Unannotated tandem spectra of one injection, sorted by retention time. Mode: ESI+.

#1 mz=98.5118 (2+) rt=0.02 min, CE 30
53.039	5
55.055	13
56.569	4
56.943	9
57.034	6
57.935	22
60.979	5
66.501	4
70.034	4
70.066	15
71.050	5
72.938	32
79.055	29
81.070	100
87.004	30
88.000	4
88.004	21
90.948	15
97.010	9
98.512	8
104.080	4
113.964	27
115.964	8
116.972	8
131.974	18
138.923	5
139.630	5
168.538	4

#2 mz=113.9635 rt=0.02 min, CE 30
54.042	100
66.794	92
94.251	92
104.482	87
108.278	85

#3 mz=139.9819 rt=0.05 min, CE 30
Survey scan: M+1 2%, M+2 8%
60.670	15
70.595	17
80.837	16
88.908	14
93.785	12
116.966	100
139.982	61

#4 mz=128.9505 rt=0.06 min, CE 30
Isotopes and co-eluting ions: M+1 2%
58.982	89
66.316	81
68.151	100
83.864	84
91.329	87
99.319	94

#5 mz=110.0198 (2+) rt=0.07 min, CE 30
54.281	96
55.597	84
58.258	79
71.761	87
82.584	77
90.574	92
94.899	83
95.187	78
97.421	87
114.507	72
132.190	87
154.760	81
179.057	89
214.703	100

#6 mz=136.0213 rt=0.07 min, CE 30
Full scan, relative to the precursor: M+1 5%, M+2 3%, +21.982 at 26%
60.254	37
61.946	28
81.587	38
93.393	32
96.529	34
97.426	40
136.022	100

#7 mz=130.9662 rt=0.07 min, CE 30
52.339	56
69.975	100
72.004	62
80.071	63

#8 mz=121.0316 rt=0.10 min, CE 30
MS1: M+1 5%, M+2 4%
59.190	100
79.591	83
80.903	92
85.799	81
102.302	93
105.933	80
112.474	80

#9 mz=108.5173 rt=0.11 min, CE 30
97.424	100

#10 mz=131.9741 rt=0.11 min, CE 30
69.985	100
72.938	66
77.050	54
81.087	47

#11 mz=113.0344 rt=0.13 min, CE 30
56.542	80
58.691	77
63.588	89
64.926	88
90.482	100
94.196	87

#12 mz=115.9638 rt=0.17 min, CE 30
51.407	82
51.774	96
52.830	91
62.146	88
65.486	100
70.593	91
72.096	84
74.957	93
79.853	96
84.612	87
90.901	87
107.233	94

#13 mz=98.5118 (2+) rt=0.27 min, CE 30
53.039	9
55.055	15
56.943	12
57.935	26
70.065	16
71.049	8
72.938	32
76.757	5
79.055	27
81.070	100
85.685	5
87.004	55
88.004	12
90.948	15
96.009	8
96.595	5
97.010	12
98.512	7
113.964	26
115.964	9
116.965	5
116.972	5
116.995	8
131.974	19
138.402	6

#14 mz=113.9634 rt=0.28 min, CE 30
58.565	45
69.823	100
71.496	47
79.562	51
94.507	54
97.426	67
99.240	50
99.458	46

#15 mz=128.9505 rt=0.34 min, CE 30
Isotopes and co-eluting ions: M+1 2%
55.880	81
76.570	100
94.794	88

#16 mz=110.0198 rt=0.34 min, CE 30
51.186	100
56.247	74
65.810	90
83.491	78
93.745	74
97.426	85

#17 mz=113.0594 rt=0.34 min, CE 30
74.598	100

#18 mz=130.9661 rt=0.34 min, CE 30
65.176	80
70.595	100
75.481	81
80.706	80
91.372	97

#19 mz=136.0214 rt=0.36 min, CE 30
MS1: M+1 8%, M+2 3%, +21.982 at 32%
62.997	39
63.810	39
70.330	53
136.022	100

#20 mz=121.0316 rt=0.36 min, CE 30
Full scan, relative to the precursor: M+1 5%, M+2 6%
69.101	46
69.104	100
97.423	64
97.429	46

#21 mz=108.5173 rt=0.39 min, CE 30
51.147	84
52.219	94
67.996	86
95.358	100
96.983	97
102.466	88

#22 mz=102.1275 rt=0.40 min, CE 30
55.509	90
66.502	89
97.427	100

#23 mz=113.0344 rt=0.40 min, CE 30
51.798	44
70.002	100
79.608	43

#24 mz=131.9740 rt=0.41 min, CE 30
56.002	99
63.879	81
67.143	86
72.938	90
75.510	82
84.467	94
90.017	88
93.631	89
97.445	98
99.151	100

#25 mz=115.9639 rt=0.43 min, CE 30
63.996	88
66.562	85
68.740	100
69.944	84
81.781	85
85.063	79

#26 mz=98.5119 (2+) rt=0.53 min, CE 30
50.720	4
51.576	5
53.039	6
55.055	15
55.935	5
56.943	11
57.935	23
70.012	8
70.066	13
71.050	10
72.938	30
76.175	5
79.055	22
81.070	100
87.004	42
88.004	16
90.948	10
96.009	4
97.010	22
98.512	14
113.963	27
115.964	14
131.974	19

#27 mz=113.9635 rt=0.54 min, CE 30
55.699	82
71.969	100
76.998	85
91.455	78

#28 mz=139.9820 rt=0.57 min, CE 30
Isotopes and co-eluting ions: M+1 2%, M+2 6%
55.609	13
62.435	16
70.609	20
74.284	14
116.966	98
139.982	100

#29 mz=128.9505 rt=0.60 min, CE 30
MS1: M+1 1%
50.150	88
58.397	80
58.686	91
108.138	88
113.683	100
116.067	87

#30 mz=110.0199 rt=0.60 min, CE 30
70.221	57
70.413	100
74.545	57
80.522	61
82.170	60
99.838	57

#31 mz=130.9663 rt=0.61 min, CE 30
57.930	100
61.403	84
121.756	95

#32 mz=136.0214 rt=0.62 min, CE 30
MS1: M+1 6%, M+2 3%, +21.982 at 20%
69.439	81
89.378	36
97.423	75
136.022	100

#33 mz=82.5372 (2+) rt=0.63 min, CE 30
62.024	6
71.030	100
71.530	14
72.028	6
80.035	23
82.537	19
100.024	17
118.035	6

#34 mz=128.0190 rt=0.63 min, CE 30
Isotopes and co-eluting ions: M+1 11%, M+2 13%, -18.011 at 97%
82.059	60
100.024	100
105.003	70
128.020	71

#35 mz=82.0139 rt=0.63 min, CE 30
62.024	6
71.030	100
80.035	22

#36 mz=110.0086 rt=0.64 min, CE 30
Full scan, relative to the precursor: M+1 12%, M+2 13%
50.019	72
50.944	79
54.319	76
54.325	100
64.585	72
84.664	86
100.656	82

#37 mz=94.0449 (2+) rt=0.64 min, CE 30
62.024	4
68.050	6
71.030	100
71.530	12
72.028	7
80.035	32
80.535	4
82.537	21
100.024	6

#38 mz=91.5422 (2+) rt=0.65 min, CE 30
65.039	7
68.999	4
69.070	6
80.035	31
81.033	7
82.014	12
89.002	6
89.040	6
91.542	5
96.044	6
100.024	100
101.025	12
102.022	8
117.959	8
118.035	60
119.036	9
120.032	4
123.040	10
136.045	18
136.075	6
141.051	6

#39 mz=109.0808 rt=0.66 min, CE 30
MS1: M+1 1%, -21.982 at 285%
57.990	22
68.762	100
74.984	22
77.191	19
92.818	24
97.423	52
97.428	29
102.031	22

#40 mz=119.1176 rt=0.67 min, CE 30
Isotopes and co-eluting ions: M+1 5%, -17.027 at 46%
69.105	100
70.519	31
73.105	29
95.342	30
97.424	44
101.549	32
106.581	34
107.752	34

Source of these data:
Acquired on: Thermo Scientific Q Exactive Plus
